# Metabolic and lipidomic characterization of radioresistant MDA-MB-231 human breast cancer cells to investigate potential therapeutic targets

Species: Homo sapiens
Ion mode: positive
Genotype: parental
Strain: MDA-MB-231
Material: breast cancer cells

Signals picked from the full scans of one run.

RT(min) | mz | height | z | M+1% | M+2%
0.65 | 944.5 | 1.8e4 | - | - | -
0.65 | 533.2 | 1.7e4 | - | - | -
0.65 | 508.6 | 2.8e4 | - | - | -
0.65 | 1037.2 | 2.5e4 | - | - | -
0.65 | 1088.5 | 2.1e4 | - | - | -
0.65 | 562.6 | 2.1e4 | - | - | -
0.65 | 780.3 | 2.1e4 | - | - | -
0.65 | 834.4 | 1.9e4 | - | - | -
0.65 | 480.6 | 1.8e4 | - | - | -
0.65 | 531.8 | 1.7e4 | - | - | -
0.65 | 832.1 | 2.6e4 | - | - | -
0.65 | 790.3 | 2.5e4 | - | - | -
0.65 | 1027.7 | 1.9e4 | - | - | -
0.65 | 841.3 | 1.8e4 | - | - | -
0.65 | 770.4 | 1.7e4 | - | - | -
0.65 | 772.8 | 1.7e4 | - | - | -
0.65 | 612.8 | 1.6e4 | - | - | -
0.65 | 746.7 | 3.2e4 | - | - | -
0.65 | 1008.9 | 2.9e4 | - | - | -
0.65 | 792.6 | 2.1e4 | 1 | 52 | -
0.65 | 685.1 | 1.8e4 | - | - | -
0.65 | 735.3 | 1.7e4 | - | - | -
0.65 | 842.9 | 1.7e4 | 1 | 79 | -
0.65 | 615.2 | 1.6e4 | - | - | -
0.66 | 595.1 | 3.5e4 | - | - | -
0.66 | 895.8 | 3.3e4 | - | - | -
0.66 | 1035.9 | 2.6e4 | - | - | -
0.66 | 805.5 | 2.2e4 | - | - | -
0.66 | 776.4 | 2.0e4 | - | - | -
0.66 | 641.6 | 1.6e4 | - | - | -
0.66 | 1057.8 | 1.6e4 | - | - | -
0.66 | 610.9 | 3.2e4 | - | - | -
0.66 | 734.7 | 2.8e4 | - | - | -
0.66 | 986.3 | 2.6e4 | - | - | -
0.66 | 1035.6 | 2.5e4 | - | - | -
0.66 | 1168.2 | 2.2e4 | - | - | -
0.66 | 1034.2 | 2.2e4 | - | - | -
0.66 | 687.1 | 2.1e4 | - | - | -
0.66 | 683.9 | 2.1e4 | - | - | -
0.66 | 593.7 | 2.0e4 | - | - | -
0.66 | 579.4 | 2.5e4 | - | - | -
0.66 | 642.0 | 1.9e4 | - | - | -
0.66 | 833.9 | 1.9e4 | - | - | -
0.66 | 797.5 | 1.9e4 | - | - | -
0.66 | 1028.8 | 1.7e4 | - | - | -
0.66 | 808.6 | 3.5e4 | - | - | -
0.66 | 718.5 | 2.9e4 | - | - | -
0.66 | 747.6 | 2.4e4 | - | - | -
0.66 | 824.7 | 2.2e4 | - | - | -
0.66 | 833.9 | 2.1e4 | - | - | -
0.66 | 791.0 | 1.9e4 | - | - | -
0.66 | 1043.9 | 1.8e4 | - | - | -
0.66 | 624.7 | 1.7e4 | - | - | -
0.66 | 896.4 | 3.2e4 | 1 | 36 | -
0.66 | 896.1 | 2.8e4 | 1 | 78 | -
0.66 | 1036.9 | 2.7e4 | - | - | -
0.66 | 1055.1 | 2.0e4 | - | - | -
0.66 | 1041.4 | 1.7e4 | - | - | -
0.67 | 798.7 | 2.5e4 | - | - | -
0.67 | 564.0 | 2.4e4 | - | - | -
0.67 | 687.8 | 1.9e4 | - | - | -
0.67 | 607.1 | 1.7e4 | - | - | -
0.67 | 610.8 | 3.2e4 | - | - | -
0.67 | 810.5 | 2.6e4 | - | - | -
0.67 | 626.8 | 2.0e4 | - | - | -
0.67 | 533.0 | 1.9e4 | - | - | -
0.67 | 1102.3 | 1.8e4 | - | - | -
0.67 | 1059.3 | 1.8e4 | - | - | -
0.67 | 1027.5 | 1.6e4 | - | - | -
0.67 | 641.3 | 1.6e4 | - | - | -
0.67 | 758.2 | 3.1e4 | - | - | -
0.67 | 719.9 | 2.1e4 | - | - | -
0.67 | 687.4 | 2.0e4 | - | - | -
0.67 | 766.5 | 1.8e4 | - | - | -
0.67 | 532.2 | 2.9e4 | - | - | -
0.67 | 1039.5 | 2.1e4 | - | - | -
0.67 | 1008.9 | 2.0e4 | - | - | -
0.67 | 795.6 | 2.0e4 | - | - | -
0.67 | 1038.3 | 1.9e4 | - | - | -
0.67 | 769.4 | 1.8e4 | - | - | -
0.67 | 750.4 | 1.7e4 | - | - | -
0.67 | 818.4 | 3.5e4 | - | - | -
0.67 | 564.4 | 2.7e4 | - | - | -
0.67 | 833.0 | 2.5e4 | - | - | -
0.67 | 748.3 | 2.4e4 | - | - | -
0.67 | 1032.5 | 2.1e4 | - | - | -
0.67 | 768.7 | 1.9e4 | - | - | -
0.67 | 849.6 | 1.8e4 | - | - | -
0.68 | 985.9 | 2.5e4 | - | - | -
0.68 | 703.5 | 2.4e4 | - | - | -
0.68 | 1036.9 | 2.0e4 | - | - | -
0.68 | 776.8 | 1.9e4 | - | - | -
0.68 | 816.9 | 2.9e4 | - | - | -
0.68 | 784.1 | 2.9e4 | - | - | -
0.68 | 896.7 | 2.4e4 | - | - | -
0.68 | 797.8 | 2.3e4 | - | - | -
0.68 | 806.6 | 1.9e4 | - | - | -
0.68 | 615.0 | 1.9e4 | - | - | -
0.68 | 580.0 | 1.9e4 | - | - | -
0.68 | 770.5 | 1.8e4 | - | - | -
0.68 | 807.4 | 1.6e4 | - | - | -
0.68 | 585.5 | 1.6e4 | - | - | -
0.68 | 610.1 | 2.5e4 | - | - | -
0.68 | 811.5 | 2.4e4 | 1 | 82 | -
0.68 | 676.5 | 2.0e4 | - | - | -
0.68 | 799.0 | 2.0e4 | - | - | -
0.68 | 794.8 | 2.0e4 | - | - | -
0.68 | 1056.6 | 1.9e4 | - | - | -
0.68 | 811.9 | 1.8e4 | - | - | -
0.68 | 1156.2 | 1.8e4 | 1 | 93 | -
0.68 | 838.3 | 1.6e4 | - | - | -
0.68 | 764.0 | 1.6e4 | - | - | -
0.68 | 805.0 | 2.9e4 | - | - | -
0.68 | 508.6 | 2.7e4 | - | - | -
0.68 | 592.9 | 2.7e4 | - | - | -
0.68 | 792.7 | 2.5e4 | - | - | -
0.68 | 585.1 | 2.5e4 | - | - | -
0.68 | 793.6 | 2.1e4 | - | - | -
0.68 | 813.6 | 1.8e4 | - | - | -
0.68 | 1043.7 | 1.7e4 | - | - | -
0.68 | 586.2 | 1.7e4 | - | - | -
0.68 | 1054.3 | 1.7e4 | - | - | -
0.68 | 668.2 | 1.7e4 | - | - | -
0.68 | 679.6 | 1.7e4 | - | - | -
0.68 | 1008.4 | 1.7e4 | - | - | -
0.68 | 785.8 | 3.4e4 | - | - | -
0.68 | 1032.6 | 1.8e4 | - | - | -
0.68 | 831.2 | 1.7e4 | - | - | -
0.68 | 772.8 | 1.7e4 | - | - | -
0.69 | 985.3 | 2.6e4 | - | - | -
0.69 | 610.0 | 2.4e4 | - | - | -
0.69 | 834.6 | 2.0e4 | - | - | -
0.69 | 768.2 | 2.0e4 | - | - | -
0.69 | 627.9 | 1.8e4 | - | - | -
0.69 | 1032.1 | 1.7e4 | - | - | -
0.69 | 747.1 | 1.7e4 | - | - | -
0.69 | 790.4 | 2.8e4 | - | - | -
0.69 | 768.5 | 2.4e4 | - | - | -
0.69 | 730.5 | 2.1e4 | - | - | -
0.69 | 833.5 | 1.8e4 | - | - | -
0.69 | 752.5 | 1.7e4 | - | - | -
0.69 | 898.3 | 1.7e4 | - | - | -
0.69 | 792.2 | 1.6e4 | - | - | -
0.69 | 757.8 | 1.6e4 | - | - | -
0.69 | 813.9 | 3.0e4 | - | - | -
0.69 | 719.9 | 2.6e4 | - | - | -
0.69 | 611.9 | 2.1e4 | - | - | -
0.69 | 744.5 | 2.1e4 | - | - | -
0.69 | 1062.6 | 1.9e4 | - | - | -
0.69 | 720.7 | 3.3e4 | - | - | -
0.69 | 796.5 | 2.7e4 | - | - | -
0.69 | 718.5 | 2.6e4 | - | - | -
0.69 | 1155.5 | 1.8e4 | - | - | -
0.69 | 1086.5 | 1.8e4 | - | - | -
0.69 | 800.1 | 2.0e4 | - | - | -
0.69 | 1168.9 | 2.0e4 | - | - | -
0.69 | 812.4 | 1.7e4 | - | - | -
0.69 | 686.8 | 1.7e4 | - | - | -
0.69 | 671.2 | 1.6e4 | - | - | -
0.70 | 706.5 | 2.8e4 | - | - | -
0.70 | 814.7 | 2.5e4 | - | - | -
0.70 | 608.9 | 2.5e4 | - | - | -
0.70 | 817.7 | 2.3e4 | - | - | -
0.70 | 815.1 | 2.3e4 | - | - | -
0.70 | 611.4 | 2.0e4 | - | - | -
0.70 | 780.7 | 1.7e4 | - | - | -
0.70 | 581.0 | 1.6e4 | - | - | -
0.70 | 799.6 | 2.0e4 | - | - | -
0.70 | 1156.7 | 1.8e4 | - | - | -
0.70 | 825.9 | 1.7e4 | - | - | -
0.70 | 692.4 | 1.7e4 | - | - | -
0.70 | 1058.9 | 1.6e4 | 1 | 92 | -
0.70 | 617.0 | 1.6e4 | - | - | -
0.70 | 577.2 | 2.6e4 | - | - | -
0.70 | 809.0 | 2.2e4 | - | - | -
0.70 | 1040.1 | 1.8e4 | - | - | -
0.70 | 613.0 | 1.8e4 | - | - | -
0.70 | 1088.2 | 1.6e4 | - | - | -
0.70 | 836.4 | 1.6e4 | - | - | -
0.70 | 1009.0 | 3.1e4 | - | - | -
0.70 | 774.7 | 2.6e4 | - | - | -
0.70 | 684.1 | 2.3e4 | - | - | -
0.70 | 783.5 | 2.2e4 | - | - | -
0.70 | 747.5 | 1.9e4 | - | - | -
0.70 | 744.5 | 1.9e4 | - | - | -
0.70 | 780.4 | 1.8e4 | - | - | -
0.70 | 986.5 | 1.8e4 | - | - | -
0.70 | 827.3 | 1.7e4 | - | - | -
0.70 | 957.7 | 1.6e4 | - | - | -
0.70 | 945.2 | 1.6e4 | - | - | -
0.70 | 595.4 | 2.5e4 | - | - | -
0.70 | 835.0 | 2.3e4 | - | - | -
0.70 | 592.5 | 2.2e4 | - | - | -
0.70 | 537.3 | 2.0e4 | - | - | -
0.70 | 1024.7 | 1.7e4 | - | - | -
0.71 | 734.6 | 3.4e4 | - | - | -
0.71 | 578.4 | 2.6e4 | - | - | -
0.71 | 721.5 | 2.6e4 | - | - | -
0.71 | 576.3 | 2.3e4 | - | - | -
0.71 | 833.1 | 2.3e4 | - | - | -
0.71 | 772.6 | 2.2e4 | - | - | -
0.71 | 985.9 | 2.1e4 | - | - | -
0.71 | 826.0 | 1.7e4 | - | - | -
0.71 | 818.6 | 3.5e4 | - | - | -
0.71 | 808.3 | 2.0e4 | - | - | -
0.71 | 1041.6 | 1.9e4 | - | - | -
0.71 | 984.3 | 1.7e4 | - | - | -
0.71 | 796.6 | 2.4e4 | - | - | -
0.71 | 791.4 | 1.9e4 | - | - | -
0.71 | 522.4 | 1.8e4 | - | - | -
0.71 | 944.1 | 2.0e4 | 1 | 72 | -
0.71 | 772.6 | 1.9e4 | - | - | -
0.71 | 1038.4 | 1.8e4 | 1 | 78 | -
0.71 | 1044.0 | 1.7e4 | - | - | -
0.71 | 1033.7 | 1.7e4 | - | - | -
0.71 | 613.8 | 1.6e4 | - | - | -
0.71 | 1007.4 | 1.6e4 | - | - | -
0.71 | 1170.3 | 1.6e4 | - | - | -
0.71 | 1035.6 | 2.7e4 | - | - | -
0.71 | 532.0 | 2.5e4 | - | - | -
0.71 | 612.2 | 2.1e4 | - | - | -
0.71 | 772.9 | 2.0e4 | - | - | -
0.71 | 1073.6 | 1.7e4 | - | - | -
0.71 | 686.0 | 1.6e4 | - | - | -
0.71 | 1045.8 | 1.6e4 | - | - | -
0.72 | 774.6 | 2.9e4 | - | - | -
0.72 | 609.5 | 2.3e4 | - | - | -
0.72 | 824.3 | 2.3e4 | 1 | 66 | -
0.72 | 1042.9 | 1.6e4 | - | - | -
0.72 | 1015.6 | 1.6e4 | - | - | -
0.72 | 564.1 | 3.3e4 | 1 | 48 | -
0.72 | 609.1 | 2.8e4 | - | - | -
0.72 | 810.3 | 2.1e4 | - | - | -
0.72 | 792.4 | 1.7e4 | - | - | -
0.72 | 896.5 | 2.8e4 | - | - | -
0.72 | 1168.4 | 2.3e4 | - | - | -
0.72 | 707.0 | 2.2e4 | - | - | -
0.72 | 986.8 | 1.7e4 | - | - | -
0.72 | 671.5 | 1.7e4 | - | - | -
0.72 | 1168.2 | 2.4e4 | - | - | -
0.72 | 704.3 | 2.1e4 | - | - | -
0.72 | 580.5 | 2.1e4 | - | - | -
0.72 | 584.4 | 1.9e4 | - | - | -
0.72 | 983.1 | 1.6e4 | - | - | -
0.73 | 578.8 | 3.2e4 | - | - | -
0.73 | 783.5 | 2.6e4 | - | - | -
0.73 | 591.1 | 1.8e4 | - | - | -
0.73 | 616.7 | 1.7e4 | - | - | -
0.73 | 832.2 | 1.7e4 | - | - | -
0.73 | 825.6 | 1.7e4 | - | - | -
0.73 | 576.4 | 2.5e4 | - | - | -
0.73 | 808.6 | 2.5e4 | - | - | -
0.73 | 626.9 | 2.3e4 | 1 | 57 | -
0.73 | 791.4 | 1.9e4 | - | - | -
0.73 | 835.1 | 1.9e4 | - | - | -
0.73 | 1038.9 | 1.9e4 | 1 | 60 | -
0.73 | 598.4 | 1.8e4 | - | - | -
0.73 | 1069.8 | 1.7e4 | - | - | -
0.73 | 600.9 | 1.7e4 | - | - | -
0.73 | 579.2 | 2.8e4 | - | - | -
0.73 | 810.6 | 2.6e4 | - | - | -
0.73 | 825.2 | 2.6e4 | - | - | -
0.73 | 817.6 | 2.2e4 | - | - | -
0.73 | 769.6 | 2.0e4 | - | - | -
0.73 | 792.4 | 1.9e4 | 1 | 72 | -
0.73 | 640.6 | 1.9e4 | - | - | -
0.73 | 780.5 | 1.8e4 | - | - | -
0.73 | 840.6 | 1.7e4 | 1 | 76 | -
0.73 | 812.7 | 2.7e4 | 1 | 52 | -
0.73 | 1009.0 | 2.6e4 | - | - | -
0.73 | 609.5 | 2.4e4 | - | - | -
0.73 | 504.6 | 2.1e4 | - | - | -
0.73 | 537.1 | 2.0e4 | - | - | -
0.73 | 848.0 | 1.7e4 | - | - | -
0.73 | 734.5 | 3.4e4 | 1 | 68 | -
0.73 | 816.5 | 2.3e4 | - | - | -
0.73 | 718.4 | 2.1e4 | - | - | -
0.73 | 733.2 | 1.9e4 | - | - | -
0.73 | 1033.2 | 1.8e4 | - | - | -
0.74 | 784.3 | 2.9e4 | - | - | -
0.74 | 815.5 | 2.7e4 | - | - | -
0.74 | 719.9 | 2.2e4 | - | - | -
0.74 | 1062.8 | 1.8e4 | - | - | -
0.74 | 1040.9 | 1.7e4 | - | - | -
0.74 | 577.2 | 1.7e4 | - | - | -
0.74 | 626.4 | 1.7e4 | - | - | -
0.74 | 815.1 | 2.7e4 | - | - | -
0.74 | 763.0 | 1.7e4 | - | - | -
0.74 | 1055.6 | 1.7e4 | 1 | 101 | -
0.74 | 684.2 | 2.1e4 | - | - | -
0.74 | 532.2 | 3.2e4 | - | - | -
0.74 | 814.7 | 2.6e4 | - | - | -
0.74 | 504.6 | 2.4e4 | - | - | -
0.74 | 752.3 | 2.1e4 | - | - | -
0.74 | 986.5 | 2.0e4 | - | - | -
0.74 | 766.4 | 1.8e4 | - | - | -
0.74 | 945.3 | 1.7e4 | - | - | -
0.74 | 1069.0 | 1.6e4 | - | - | -
0.74 | 718.6 | 2.8e4 | - | - | -
0.74 | 782.7 | 2.7e4 | 1 | 71 | -
0.74 | 719.6 | 2.5e4 | - | - | -
0.74 | 585.3 | 2.5e4 | - | - | -
0.74 | 820.9 | 2.4e4 | - | - | -
0.74 | 1015.4 | 1.9e4 | - | - | -
0.74 | 811.7 | 1.8e4 | - | - | -
0.74 | 596.0 | 1.8e4 | - | - | -
0.74 | 1008.3 | 1.6e4 | - | - | -
0.75 | 748.5 | 2.1e4 | - | - | -
0.75 | 806.5 | 1.8e4 | 1 | 81 | -
0.75 | 834.0 | 1.8e4 | - | - | -
0.75 | 531.8 | 2.0e4 | - | - | -
0.75 | 1169.3 | 1.9e4 | - | - | -
0.75 | 1041.8 | 1.9e4 | - | - | -
0.75 | 754.5 | 1.8e4 | - | - | -
0.75 | 1039.5 | 1.8e4 | 1 | 93 | -
0.75 | 687.6 | 1.6e4 | - | - | -
0.75 | 821.3 | 2.6e4 | - | - | -
0.75 | 810.7 | 2.6e4 | - | - | -
0.75 | 1074.3 | 2.3e4 | - | - | -
0.75 | 823.5 | 2.2e4 | 1 | 81 | -
0.75 | 832.0 | 2.2e4 | - | - | -
0.75 | 744.5 | 2.2e4 | - | - | -
0.75 | 1056.7 | 1.7e4 | - | - | -
0.75 | 611.8 | 1.7e4 | - | - | -
0.75 | 707.4 | 1.7e4 | - | - | -
0.75 | 1014.6 | 3.0e4 | - | - | -
0.75 | 592.9 | 2.4e4 | - | - | -
0.75 | 685.2 | 2.2e4 | - | - | -
0.75 | 799.3 | 1.9e4 | - | - | -
0.75 | 1034.1 | 1.9e4 | - | - | -
0.75 | 687.2 | 1.8e4 | - | - | -
0.75 | 720.7 | 3.1e4 | - | - | -
0.75 | 822.8 | 2.4e4 | - | - | -
0.75 | 1078.7 | 2.0e4 | - | - | -
0.75 | 676.9 | 2.0e4 | - | - | -
0.75 | 813.4 | 2.0e4 | - | - | -
0.75 | 1037.6 | 1.9e4 | - | - | -
0.75 | 1042.6 | 1.7e4 | - | - | -
0.75 | 480.6 | 1.7e4 | - | - | -
0.75 | 983.4 | 1.6e4 | - | - | -
0.75 | 897.2 | 1.6e4 | - | - | -
0.76 | 1028.5 | 1.8e4 | - | - | -
0.76 | 1070.9 | 1.8e4 | - | - | -
0.76 | 707.5 | 1.7e4 | - | - | -
0.76 | 1007.6 | 1.7e4 | - | - | -
0.76 | 1019.9 | 1.6e4 | - | - | -
0.76 | 985.3 | 3.2e4 | 1 | 61 | -
0.76 | 718.5 | 3.1e4 | - | - | -
0.76 | 758.1 | 2.7e4 | - | - | -
0.76 | 775.4 | 2.3e4 | - | - | -
0.76 | 627.0 | 2.2e4 | - | - | -
0.76 | 1040.5 | 1.7e4 | - | - | -
0.76 | 836.0 | 1.7e4 | 1 | 74 | -
0.76 | 835.0 | 1.7e4 | - | - | -
0.76 | 593.5 | 1.7e4 | - | - | -
0.76 | 816.3 | 2.2e4 | - | - | -
0.76 | 757.7 | 1.7e4 | - | - | -
0.76 | 810.5 | 2.9e4 | - | - | -
0.76 | 610.3 | 2.4e4 | - | - | -
0.76 | 836.4 | 2.3e4 | 1 | 55 | -
0.76 | 824.8 | 2.0e4 | - | - | -
0.76 | 562.4 | 1.6e4 | - | - | -
0.76 | 1039.4 | 1.6e4 | - | - | -
0.76 | 606.8 | 1.6e4 | - | - | -
0.77 | 817.0 | 3.5e4 | - | - | -
0.77 | 794.5 | 2.3e4 | - | - | -
0.77 | 795.7 | 2.3e4 | - | - | -
0.77 | 1042.9 | 2.0e4 | - | - | -
0.77 | 1072.4 | 1.7e4 | - | - | -
0.77 | 612.2 | 1.6e4 | - | - | -
0.77 | 631.1 | 1.6e4 | - | - | -
0.77 | 768.4 | 2.4e4 | - | - | -
0.77 | 680.2 | 2.2e4 | - | - | -
0.77 | 577.2 | 2.0e4 | - | - | -
0.77 | 585.5 | 2.0e4 | - | - | -
0.77 | 792.9 | 1.9e4 | - | - | -
0.77 | 480.7 | 1.9e4 | - | - | -
0.77 | 821.7 | 1.9e4 | - | - | -
0.77 | 833.7 | 1.8e4 | - | - | -
0.77 | 1157.2 | 1.8e4 | - | - | -
0.77 | 537.0 | 1.6e4 | - | - | -
0.77 | 670.8 | 1.6e4 | - | - | -
0.77 | 733.9 | 3.0e4 | - | - | -
0.77 | 608.3 | 1.9e4 | - | - | -
0.77 | 734.5 | 3.4e4 | - | - | -
0.77 | 721.4 | 2.7e4 | - | - | -
0.77 | 592.8 | 2.2e4 | - | - | -
0.77 | 783.7 | 2.2e4 | - | - | -
0.77 | 565.0 | 1.9e4 | - | - | -
0.77 | 944.7 | 1.9e4 | - | - | -
0.77 | 754.6 | 1.8e4 | - | - | -
0.77 | 766.5 | 1.8e4 | - | - | -
0.77 | 1061.4 | 1.7e4 | - | - | -
0.77 | 944.2 | 1.6e4 | 1 | 87 | -
0.77 | 746.5 | 3.4e4 | - | - | -
0.77 | 594.7 | 3.2e4 | - | - | -
0.77 | 798.9 | 2.1e4 | - | - | -
0.77 | 814.4 | 2.1e4 | - | - | -
0.77 | 799.5 | 1.8e4 | - | - | -
0.77 | 704.1 | 1.8e4 | - | - | -
